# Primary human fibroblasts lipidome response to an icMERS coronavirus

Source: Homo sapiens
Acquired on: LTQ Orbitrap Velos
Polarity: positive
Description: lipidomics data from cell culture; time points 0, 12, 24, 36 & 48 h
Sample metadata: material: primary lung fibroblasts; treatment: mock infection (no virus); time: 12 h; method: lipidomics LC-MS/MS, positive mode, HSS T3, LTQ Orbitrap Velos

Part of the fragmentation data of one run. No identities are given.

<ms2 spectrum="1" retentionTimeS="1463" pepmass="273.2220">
<mz>255.275 245.168 229.241 217.219 213.147 203.139 201.173 191.197 175.197 147.162 139.136 135.008 133.144 131.053</mz>
<h>100 34 11 15 10 43 9 19 7 10 11 14 9 13</h>
</ms2>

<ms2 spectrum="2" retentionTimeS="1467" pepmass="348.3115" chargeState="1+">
<mz>195.777</mz>
<h>100</h>
</ms2>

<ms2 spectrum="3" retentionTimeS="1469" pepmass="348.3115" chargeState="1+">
<mz>331.259 330.356 320.262 302.340 289.127 286.258 285.293 243.076 165.194 154.142 152.089 151.101 134.103 132.972</mz>
<h>82 33 19 16 15 40 19 13 13 21 100 90 18 15</h>
</ms2>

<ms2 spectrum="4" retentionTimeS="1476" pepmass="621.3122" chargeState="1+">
<mz>613.019 603.591 566.350 565.325 563.567</mz>
<h>3 6 21 100 3</h>
</ms2>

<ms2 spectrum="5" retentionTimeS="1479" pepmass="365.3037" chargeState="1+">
<mz>348.345 347.323 329.285 319.332 309.301 307.348 305.328 277.319 253.169 225.222 205.151 137.134 123.155 97.020</mz>
<h>20 100 13 6 6 17 19 14 7 7 6 11 10 8</h>
</ms2>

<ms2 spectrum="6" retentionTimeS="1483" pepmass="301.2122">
<mz>283.318 268.315 267.207 255.265 245.291 241.089 231.258 223.272 213.236 203.146 190.977 189.201 175.194 163.175</mz>
<h>100 21 13 24 23 34 33 21 47 13 21 62 24 17</h>
</ms2>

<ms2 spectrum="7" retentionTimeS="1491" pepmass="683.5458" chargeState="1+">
<mz>675.061 666.534 665.579 647.675 638.484 625.622 623.761 607.806 605.088 572.548 429.290 427.276 355.149 301.269</mz>
<h>18 47 50 100 25 15 40 17 27 16 59 32 16 27</h>
</ms2>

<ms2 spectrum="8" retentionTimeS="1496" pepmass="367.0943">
<mz>350.392 349.299 348.398 340.130 331.278 311.254 310.328 309.000 279.276 207.208 195.064 189.070 163.120 123.114</mz>
<h>11 100 12 23 13 43 5 79 5 8 8 6 7 8</h>
</ms2>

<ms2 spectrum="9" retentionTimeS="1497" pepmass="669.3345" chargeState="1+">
<mz>669.331 613.270 558.652 557.206 501.136 404.381 369.183 341.719 334.262 315.799 313.126 306.030 301.157 181.027</mz>
<h>36 100 4 32 4 3 75 3 4 3 4 3 5 10</h>
</ms2>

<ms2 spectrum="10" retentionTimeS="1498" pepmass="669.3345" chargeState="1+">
<mz>652.459 651.430 614.313 613.313 611.451 609.401 584.307 582.378 579.575 557.344 369.234 226.195</mz>
<h>4 11 3 100 13 4 4 3 3 3 7 4</h>
</ms2>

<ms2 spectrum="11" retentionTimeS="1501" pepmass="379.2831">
<mz>379.283 362.314 361.311 343.381 338.192 336.251 335.321 334.377 323.247 319.270 291.251 250.058 235.148 193.045</mz>
<h>26 23 100 11 5 6 6 40 14 47 5 6 8 5</h>
</ms2>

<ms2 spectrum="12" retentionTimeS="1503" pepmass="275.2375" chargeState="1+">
<mz>257.187 219.208 217.230 201.162 193.189 191.063 165.148 151.056 149.113 147.104 123.123 121.148 109.058 107.055</mz>
<h>100 11 10 16 9 17 44 14 11 6 25 7 8 6</h>
</ms2>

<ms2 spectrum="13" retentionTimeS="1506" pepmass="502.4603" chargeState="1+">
<mz>485.517 484.422 457.366 456.338 444.451 443.302 442.070 427.461 417.292 390.403 389.421 377.354 363.445 140.156</mz>
<h>44 26 4 4 4 6 8 6 5 100 10 5 35 8</h>
</ms2>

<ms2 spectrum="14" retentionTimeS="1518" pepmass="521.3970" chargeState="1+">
<mz>512.974 504.376 503.421 486.167 476.420 463.459 462.333 461.346 433.328 401.321 389.420 335.337 243.054 228.079</mz>
<h>13 58 100 17 14 17 12 86 20 9 9 9 8 8</h>
</ms2>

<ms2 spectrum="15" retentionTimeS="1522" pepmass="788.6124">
<mz>603.536 185.077 184.074 177.113 133.086 117.091</mz>
<h>5 3 100 10 30 4</h>
</ms2>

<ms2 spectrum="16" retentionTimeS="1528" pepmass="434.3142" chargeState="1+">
<mz>425.505 417.490 416.370 399.245 377.264 376.401 375.236 374.166 325.033 322.995 320.965 295.297 284.328 177.960</mz>
<h>19 39 100 28 41 30 43 34 19 34 29 19 23 31</h>
</ms2>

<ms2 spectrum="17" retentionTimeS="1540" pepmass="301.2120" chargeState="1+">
<mz>284.333 283.264 280.889 256.257 255.269 245.245 241.250 239.290 231.146 217.167 207.161 173.176 151.178 135.107</mz>
<h>60 100 32 13 23 52 18 17 23 18 13 16 26 27</h>
</ms2>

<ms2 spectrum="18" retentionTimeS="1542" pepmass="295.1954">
<mz>295.194 277.289 137.133 123.117 111.117 109.101 97.101 95.085</mz>
<h>100 1 1 1 1 2 1 1</h>
</ms2>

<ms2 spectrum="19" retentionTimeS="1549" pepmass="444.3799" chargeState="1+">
<mz>429.101 427.344 426.384 399.361 389.312 386.207 385.252 384.237 381.333 359.213 311.332 301.293 165.987 164.960</mz>
<h>37 90 100 30 19 18 18 13 20 39 19 26 13 14</h>
</ms2>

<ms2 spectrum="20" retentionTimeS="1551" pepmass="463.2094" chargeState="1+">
<mz>463.213 461.191 460.192 429.314 321.670 275.840 238.900 232.295 224.979 223.979 184.889 164.920 123.116 109.100</mz>
<h>62 20 7 4 4 4 4 4 100 29 10 5 4 5</h>
</ms2>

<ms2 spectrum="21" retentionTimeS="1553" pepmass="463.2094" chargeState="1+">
<mz>446.100 445.438 444.395 435.423 431.509 427.404 419.301 406.128 405.322 403.305 400.184 393.437 376.402 301.206</mz>
<h>61 100 11 8 7 10 6 6 20 23 8 7 17 7</h>
</ms2>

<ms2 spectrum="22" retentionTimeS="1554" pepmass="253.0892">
<mz>211.149 157.157 99.123</mz>
<h>100 69 70</h>
</ms2>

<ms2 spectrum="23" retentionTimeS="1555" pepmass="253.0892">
<mz>235.214 225.286 217.261 211.117 210.107 207.138 195.040 193.076 179.161 153.136 143.026 141.163 139.084 109.114</mz>
<h>100 15 9 38 5 11 48 9 12 6 6 8 15 6</h>
</ms2>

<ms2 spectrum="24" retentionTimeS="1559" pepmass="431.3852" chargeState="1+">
<mz>386.267 272.181 244.114 228.202 227.217 226.191 209.176 198.142 191.132 173.138 163.118 149.073 131.063 95.050</mz>
<h>5 3 100 20 4 8 16 5 8 33 10 5 4 4</h>
</ms2>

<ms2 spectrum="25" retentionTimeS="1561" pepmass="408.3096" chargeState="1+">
<mz>406.426 391.447 390.445 363.285 362.323 334.393 294.200 266.154 250.189 249.149 248.305 222.133 221.156 220.148</mz>
<h>10 6 11 41 72 7 7 70 100 30 10 23 81 13</h>
</ms2>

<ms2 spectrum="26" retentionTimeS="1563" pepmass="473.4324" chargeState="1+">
<mz>457.235 456.344 455.355 439.054 437.446 431.273 428.313 417.297 415.223 413.375 389.156 388.120 347.124 311.274</mz>
<h>28 64 100 31 15 13 18 81 27 18 13 16 12 22</h>
</ms2>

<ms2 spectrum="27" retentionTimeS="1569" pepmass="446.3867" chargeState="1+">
<mz>431.175 430.152 429.331 428.370 415.721 411.285 410.386 386.374 373.195 365.214 362.260 334.399 296.359 267.248</mz>
<h>11 100 45 68 7 11 11 10 12 7 7 11 7 6</h>
</ms2>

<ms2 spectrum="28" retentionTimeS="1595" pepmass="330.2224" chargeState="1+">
<mz>316.258 308.186 270.244 213.939 206.092 164.154 154.989 148.098 128.954 119.084 98.984</mz>
<h>17 24 100 18 22 20 19 32 46 18 35</h>
</ms2>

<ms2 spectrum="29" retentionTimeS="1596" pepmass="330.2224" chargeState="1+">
<mz>313.273 312.219 300.073 298.231 287.297 272.185 270.283 253.077 235.253 219.978 185.198 180.091 149.010 130.090</mz>
<h>29 53 7 16 6 12 100 9 6 6 11 6 6 9</h>
</ms2>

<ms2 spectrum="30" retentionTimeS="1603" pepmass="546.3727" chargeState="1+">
<mz>522.237 487.281 439.050 356.659 341.301 268.894 264.909 248.215 229.085 213.842 147.977 146.982 128.953 104.107</mz>
<h>4 100 4 5 7 5 4 4 4 4 4 10 12 40</h>
</ms2>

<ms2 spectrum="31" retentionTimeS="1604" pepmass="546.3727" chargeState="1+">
<mz>529.402 528.566 527.767 511.492 501.674 489.305 488.279 487.391 486.437 460.988 459.421 444.487 403.364 211.148</mz>
<h>100 24 6 10 11 7 8 44 8 5 5 6 7 4</h>
</ms2>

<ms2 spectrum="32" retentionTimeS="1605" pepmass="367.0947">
<mz>349.357 348.721 340.032 335.360 331.355 325.257 321.270 309.027 308.385 307.217 207.192 191.223 137.117 123.102</mz>
<h>59 11 45 8 19 11 7 100 11 11 9 7 7 9</h>
</ms2>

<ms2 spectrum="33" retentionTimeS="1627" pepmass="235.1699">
<mz>218.134 217.249 193.163 191.094 179.183 177.082 157.014 151.134 135.175 123.107 118.035 107.137 97.005 95.106</mz>
<h>9 30 8 5 7 15 8 9 15 4 100 6 4 6</h>
</ms2>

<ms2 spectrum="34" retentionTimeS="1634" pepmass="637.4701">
<mz>629.159 582.429 581.340 503.112 393.120</mz>
<h>100 3 20 7 6</h>
</ms2>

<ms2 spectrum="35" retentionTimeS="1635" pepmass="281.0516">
<mz>281.052 263.204 169.156 137.134 123.117 109.102 95.085</mz>
<h>100 1 1 1 2 3 3</h>
</ms2>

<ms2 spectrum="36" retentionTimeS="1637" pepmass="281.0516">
<mz>264.161 263.241 246.153 245.245 239.293 223.212 220.983 207.124 179.144 165.129 141.043 137.116 123.107 111.127</mz>
<h>18 100 5 17 5 9 8 14 11 9 9 7 7 12</h>
</ms2>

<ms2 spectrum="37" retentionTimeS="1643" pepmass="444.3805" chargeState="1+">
<mz>429.271 427.429 426.338 409.212 399.183 386.381 384.342 381.330 363.361 359.189 318.352 224.094 223.117 206.145</mz>
<h>40 84 100 26 23 23 46 28 18 47 38 37 57 27</h>
</ms2>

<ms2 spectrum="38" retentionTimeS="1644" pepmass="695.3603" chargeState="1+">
<mz>684.523 678.718 677.613 651.560 637.593 635.434 624.921 597.747 594.654 537.543 513.589 463.651 449.034 383.304</mz>
<h>47 61 76 75 61 76 63 52 100 47 46 53 74 42</h>
</ms2>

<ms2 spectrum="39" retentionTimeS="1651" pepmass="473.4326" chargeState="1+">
<mz>456.480 455.390 428.662 417.307 415.189 413.339 399.176 397.226 388.104 386.444 385.287 362.304 251.148 237.238</mz>
<h>79 100 18 25 11 22 14 13 13 12 14 19 11 12</h>
</ms2>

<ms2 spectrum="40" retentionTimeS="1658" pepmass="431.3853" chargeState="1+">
<mz>415.330 414.492 387.353 321.062 245.208 244.122 229.225 228.174 227.177 209.155 193.249 174.183 173.127 163.187</mz>
<h>59 13 13 13 84 100 46 71 25 12 10 27 23 14</h>
</ms2>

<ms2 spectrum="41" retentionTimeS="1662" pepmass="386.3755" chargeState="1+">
<mz>369.335 368.340 345.178 344.315 341.326 330.339 326.359 325.672 312.349 301.290 297.343 284.822 283.237 218.203</mz>
<h>100 79 20 14 33 16 17 10 10 12 42 16 10 13</h>
</ms2>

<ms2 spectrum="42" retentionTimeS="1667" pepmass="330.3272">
<mz>313.302 312.321 288.903 188.831 167.860 167.218 159.114 127.091</mz>
<h>100 14 6 5 7 5 7 5</h>
</ms2>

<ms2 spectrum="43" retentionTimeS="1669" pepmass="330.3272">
<mz>313.376 312.351 272.315 270.332</mz>
<h>100 45 3 21</h>
</ms2>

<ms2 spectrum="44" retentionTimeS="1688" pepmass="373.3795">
<mz>357.212 356.312 355.383 345.287 329.331 313.279 288.105 286.354 284.160 267.316 261.148 231.093 121.013 111.032</mz>
<h>41 30 100 13 15 24 26 12 29 11 31 12 14 16</h>
</ms2>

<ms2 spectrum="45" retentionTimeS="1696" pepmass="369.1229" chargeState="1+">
<mz>341.361 340.358 327.079 309.210 299.063 281.052 225.043 167.056 149.045 147.066</mz>
<h>9 33 4 5 48 45 5 19 100 15</h>
</ms2>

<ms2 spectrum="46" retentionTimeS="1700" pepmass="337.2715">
<mz>319.274 307.271 301.366 295.176 281.295 279.193 277.061 263.302 253.136 225.231 191.156 153.089 139.164 123.057</mz>
<h>100 74 28 9 11 6 8 7 14 7 7 8 7 6</h>
</ms2>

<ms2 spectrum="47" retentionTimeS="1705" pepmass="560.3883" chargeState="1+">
<mz>543.453 542.422 525.474 524.595 516.357 502.463 501.543 500.427 497.548 475.314 443.169 418.288 360.286 253.193</mz>
<h>100 86 28 17 15 13 16 17 16 21 11 10 11 16</h>
</ms2>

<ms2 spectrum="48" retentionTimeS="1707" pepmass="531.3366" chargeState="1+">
<mz>475.262 472.289 446.365 419.196 330.207 309.161 213.970 213.113 198.776 191.144 161.012 128.954 101.121 95.085</mz>
<h>100 18 8 8 6 16 7 6 6 6 6 9 6 7</h>
</ms2>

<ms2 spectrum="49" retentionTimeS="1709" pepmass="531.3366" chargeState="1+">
<mz>514.476 513.863 513.234 475.333 473.336 472.392 471.351 468.928 457.403 446.418 443.323 441.438 403.472 361.448</mz>
<h>5 10 32 100 6 10 13 5 6 7 5 7 4 6</h>
</ms2>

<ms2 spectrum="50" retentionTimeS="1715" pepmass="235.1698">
<mz>218.215 217.214 193.161 179.175 175.114 165.092 164.095 159.082 151.086 139.045 137.169 123.034 118.102 113.005</mz>
<h>6 33 16 15 6 11 5 4 12 10 7 8 100 5</h>
</ms2>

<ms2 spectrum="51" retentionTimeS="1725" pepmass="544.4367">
<mz>527.441 526.488 509.406 499.463 497.536 485.273 484.549 481.396 463.419 459.273 458.402 444.391 430.362 413.509</mz>
<h>100 51 15 26 13 20 26 23 15 33 13 20 14 13</h>
</ms2>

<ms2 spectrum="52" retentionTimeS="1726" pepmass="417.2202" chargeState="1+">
<mz>417.219 363.172 361.157 319.110 307.110 305.094 263.047 128.954</mz>
<h>52 7 100 13 7 40 14 4</h>
</ms2>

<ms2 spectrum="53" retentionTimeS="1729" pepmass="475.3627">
<mz>458.336 419.226 418.223 363.165 362.161 332.195 196.142 195.138 151.148 109.101</mz>
<h>4 35 9 7 5 8 73 100 4 3</h>
</ms2>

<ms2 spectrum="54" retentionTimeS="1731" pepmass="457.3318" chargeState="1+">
<mz>401.222 337.173 315.227 195.138 187.140 164.922 151.148 149.134 139.076 128.954 121.143 109.100 100.992 96.929</mz>
<h>11 6 14 100 6 16 13 7 8 9 6 12 6 6</h>
</ms2>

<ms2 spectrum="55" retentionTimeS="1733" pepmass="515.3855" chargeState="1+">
<mz>506.738 498.574 497.653 479.515 459.398 458.272 456.425 455.142 442.442 441.284 433.354 431.197 414.892 405.262</mz>
<h>16 38 100 15 26 8 8 40 16 10 20 12 13 8</h>
</ms2>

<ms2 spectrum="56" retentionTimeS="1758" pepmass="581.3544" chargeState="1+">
<mz>573.064 564.524 563.587 562.586 545.714 537.319 525.398 521.553 519.732 496.367 468.330 467.508 439.793 411.249</mz>
<h>35 68 100 28 19 36 67 30 22 22 19 22 20 26</h>
</ms2>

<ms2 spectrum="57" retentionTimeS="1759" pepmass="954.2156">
<mz>936.556 895.658 894.763 892.707 869.186 867.818 856.767 852.902 671.497 603.211 598.294 594.639 580.281 340.085</mz>
<h>7 5 8 8 11 7 10 5 6 6 40 7 100 11</h>
</ms2>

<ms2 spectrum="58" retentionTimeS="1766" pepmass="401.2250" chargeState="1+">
<mz>401.225 346.165 345.162 313.302 312.299 311.295 289.099 283.264 216.914 214.999 167.825 122.840</mz>
<h>100 28 29 6 29 13 3 8 1 1 1 1</h>
</ms2>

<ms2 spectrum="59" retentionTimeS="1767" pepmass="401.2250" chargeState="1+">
<mz>392.343 385.325 384.432 383.374 360.022 347.207 346.240 345.192 343.014 342.089 312.358 311.267 283.254 194.118</mz>
<h>4 18 14 4 5 7 58 58 7 10 100 47 16 8</h>
</ms2>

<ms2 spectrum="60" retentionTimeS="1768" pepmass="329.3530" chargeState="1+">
<mz>312.153 311.281 273.209 270.019 269.264 254.029 253.029 251.033 245.127 217.158 213.068 191.163 177.063 174.993</mz>
<h>15 64 48 8 22 8 100 55 13 28 11 10 13 19</h>
</ms2>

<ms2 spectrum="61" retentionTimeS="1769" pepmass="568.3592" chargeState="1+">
<mz>559.109 551.412 550.368 533.476 523.313 510.572 505.399 285.343 284.290</mz>
<h>3 51 10 4 100 3 8 7 7</h>
</ms2>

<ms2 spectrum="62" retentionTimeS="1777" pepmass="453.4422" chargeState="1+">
<mz>436.333 435.486 418.446 417.384 411.237 408.276 393.273 391.335 371.297 369.332 368.052 348.802 235.123 193.992</mz>
<h>43 100 8 11 6 12 9 8 6 11 5 7 5 5</h>
</ms2>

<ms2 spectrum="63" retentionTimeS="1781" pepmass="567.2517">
<mz>550.970 550.279 549.294 530.422 521.568 509.522 507.601 505.834 504.681 463.546 429.460 371.139 321.975 211.228</mz>
<h>3 100 42 4 7 8 11 4 6 4 5 5 7 22</h>
</ms2>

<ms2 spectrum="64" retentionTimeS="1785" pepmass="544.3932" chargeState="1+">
<mz>527.476 526.362 509.470 502.477 499.514 473.355 471.248 459.263 457.475 430.423 418.369 413.348 412.385 383.437</mz>
<h>100 79 27 20 26 16 11 20 18 24 11 21 24 11</h>
</ms2>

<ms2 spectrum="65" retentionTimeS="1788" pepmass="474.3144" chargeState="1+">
<mz>418.254 362.189 325.310 306.126 195.139 151.148 128.954 109.101</mz>
<h>9 100 7 36 41 4 3 4</h>
</ms2>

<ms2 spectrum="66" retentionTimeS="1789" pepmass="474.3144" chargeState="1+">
<mz>457.347 418.284 417.242 411.270 362.274 331.229</mz>
<h>69 100 5 4 10 4</h>
</ms2>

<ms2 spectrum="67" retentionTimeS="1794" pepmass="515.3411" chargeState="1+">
<mz>499.660 498.409 497.011 487.517 480.675 469.898 459.346 457.405 454.399 441.430 389.314 385.381 368.282 298.290</mz>
<h>6 27 32 9 12 11 100 27 10 16 6 12 10 12</h>
</ms2>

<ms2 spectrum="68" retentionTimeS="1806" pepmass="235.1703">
<mz>217.165 193.050 179.164 175.131 153.098 151.034 137.166 123.026 118.872 118.027 113.053 109.106 92.959</mz>
<h>36 10 14 6 4 7 5 10 5 100 4 4 3</h>
</ms2>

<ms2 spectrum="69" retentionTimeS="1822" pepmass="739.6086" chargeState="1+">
<mz>722.616 721.455 705.395 704.375 681.516 679.607 665.542 654.410 653.228 647.713 485.473 473.234 455.137 383.175</mz>
<h>49 56 68 63 100 80 58 53 61 50 51 56 87 58</h>
</ms2>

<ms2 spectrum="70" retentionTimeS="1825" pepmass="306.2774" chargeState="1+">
<mz>289.210 278.231 271.168 265.076 263.093 261.098 251.172 247.247 246.069 243.115 222.280 206.867 178.965 164.077</mz>
<h>100 20 61 34 26 34 40 18 18 22 36 34 26 20</h>
</ms2>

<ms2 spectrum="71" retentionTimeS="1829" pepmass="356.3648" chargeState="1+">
<mz>338.342 331.128 295.303 291.316 285.011 282.316 274.195 231.238 143.880 128.953 113.081</mz>
<h>100 15 25 16 23 32 15 16 14 30 16</h>
</ms2>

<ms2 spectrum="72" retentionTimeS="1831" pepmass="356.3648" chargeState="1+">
<mz>339.280 338.330 311.385 310.384 309.342 297.296 296.208 295.370 282.317 268.209 256.206 244.188 236.838 184.223</mz>
<h>30 100 9 38 3 4 11 11 14 8 8 4 5 3</h>
</ms2>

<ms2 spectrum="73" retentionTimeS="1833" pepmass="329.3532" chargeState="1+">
<mz>312.276 311.294 284.343 283.329 273.269 270.095 268.276 259.301 255.045 252.991 251.075 209.179 175.871 174.986</mz>
<h>12 13 85 15 13 10 13 12 14 100 30 9 12 14</h>
</ms2>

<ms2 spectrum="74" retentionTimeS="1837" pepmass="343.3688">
<mz>325.335 311.184 298.265 293.181 286.311 285.286 269.273 268.305 255.284 251.237 243.212 98.023 95.026 80.992</mz>
<h>89 100 61 33 63 23 66 40 19 23 20 31 33 37</h>
</ms2>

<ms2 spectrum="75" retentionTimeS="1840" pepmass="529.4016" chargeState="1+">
<mz>512.428 511.542 499.265 494.466 487.432 471.354 469.106 456.387 455.284 427.401 415.298 401.432 371.269 295.271</mz>
<h>45 100 45 72 14 49 32 21 17 13 13 14 18 15</h>
</ms2>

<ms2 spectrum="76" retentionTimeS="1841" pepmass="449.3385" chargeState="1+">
<mz>440.870 433.177 432.387 431.411 413.448 404.290 393.376 392.706 389.335 376.426 349.418 321.298 228.121 151.072</mz>
<h>12 5 12 100 18 8 24 15 28 12 7 6 5 6</h>
</ms2>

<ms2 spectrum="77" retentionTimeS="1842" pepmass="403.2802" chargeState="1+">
<mz>385.301 329.273 136.935</mz>
<h>14 100 15</h>
</ms2>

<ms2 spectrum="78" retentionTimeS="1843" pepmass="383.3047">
<mz>366.411 365.365 354.325 339.208 327.157 323.254 300.300 257.260 235.025 211.175 197.000 169.151 151.137 109.103</mz>
<h>12 100 10 9 14 28 13 10 9 12 9 10 9 18</h>
</ms2>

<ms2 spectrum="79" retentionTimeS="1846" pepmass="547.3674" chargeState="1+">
<mz>539.474 530.462 529.393 516.920 502.913 489.588 487.454 485.685 462.353 445.395 443.184 428.435 403.483 391.420</mz>
<h>15 100 87 26 17 31 24 19 24 16 21 17 24 15</h>
</ms2>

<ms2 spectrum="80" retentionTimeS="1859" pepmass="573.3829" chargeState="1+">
<mz>558.479 556.598 555.473 545.334 537.426 529.656 515.393 513.817 511.280 501.873 488.358 461.497 432.210 328.260</mz>
<h>20 32 100 10 8 9 35 9 13 17 13 12 9 9</h>
</ms2>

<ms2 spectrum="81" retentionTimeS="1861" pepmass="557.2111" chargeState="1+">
<mz>540.272 539.615 538.796 340.053 183.121</mz>
<h>100 26 6 15 12</h>
</ms2>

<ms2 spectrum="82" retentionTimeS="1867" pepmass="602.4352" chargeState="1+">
<mz>594.110 593.389 585.569 584.609 567.555 560.764 558.555 557.549 544.696 543.347 541.877 517.114 515.538 385.343</mz>
<h>26 39 93 84 30 22 30 38 59 69 28 44 100 23</h>
</ms2>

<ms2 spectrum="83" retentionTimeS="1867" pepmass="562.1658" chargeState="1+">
<mz>562.168 517.335 516.333 465.826 461.273 460.272 458.366 405.211 404.208 403.201 362.290 361.286 270.245 199.995</mz>
<h>18 16 7 5 35 30 6 22 23 10 21 100 11 6</h>
</ms2>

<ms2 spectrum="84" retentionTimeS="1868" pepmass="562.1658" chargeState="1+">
<mz>554.072 545.495 544.681 543.681 517.444 516.403 502.573 501.676 362.330 361.341</mz>
<h>4 4 13 14 100 82 3 11 14 47</h>
</ms2>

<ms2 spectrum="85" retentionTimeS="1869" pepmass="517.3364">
<mz>517.336 461.273 460.270 405.211 404.208 403.204 349.147 348.147</mz>
<h>30 100 25 91 53 9 5 5</h>
</ms2>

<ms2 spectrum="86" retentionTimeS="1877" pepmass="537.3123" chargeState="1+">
<mz>520.229 519.416 504.275 501.400 493.146 480.852 479.677 477.359 415.383 395.405 323.316 294.943 282.130 281.176</mz>
<h>100 37 24 4 5 6 6 13 13 6 4 4 13 9</h>
</ms2>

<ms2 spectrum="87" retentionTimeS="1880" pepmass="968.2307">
<mz>951.586 950.939 949.778 923.920 909.582 883.705 882.561 867.876 742.513 612.268 594.183 576.306 385.269 340.010</mz>
<h>7 15 9 6 7 8 8 8 9 47 100 11 7 14</h>
</ms2>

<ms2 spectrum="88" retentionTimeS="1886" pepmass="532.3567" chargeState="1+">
<mz>515.391 514.402 501.048 493.774 487.575 484.312 476.384 475.569 473.439 472.396 447.204 444.305 392.173 348.226</mz>
<h>100 78 11 13 19 12 56 22 21 18 22 12 11 11</h>
</ms2>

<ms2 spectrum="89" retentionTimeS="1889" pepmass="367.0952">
<mz>350.263 349.256 340.086 339.254 338.339 331.367 319.340 311.335 308.974 307.270 293.314 291.315 241.128 207.178</mz>
<h>5 100 33 10 6 15 6 9 97 25 4 5 6 5</h>
</ms2>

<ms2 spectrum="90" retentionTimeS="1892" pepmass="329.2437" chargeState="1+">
<mz>311.384 310.697 283.230 271.166 269.253 255.264 253.073 252.200 251.081 245.268 213.118 209.188 203.259 149.130</mz>
<h>58 14 9 8 17 8 100 8 35 6 6 9 9 5</h>
</ms2>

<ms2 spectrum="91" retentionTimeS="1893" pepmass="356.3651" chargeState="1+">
<mz>338.344 324.327 321.978 316.861 288.118 201.117 90.055</mz>
<h>100 33 22 28 20 18 41</h>
</ms2>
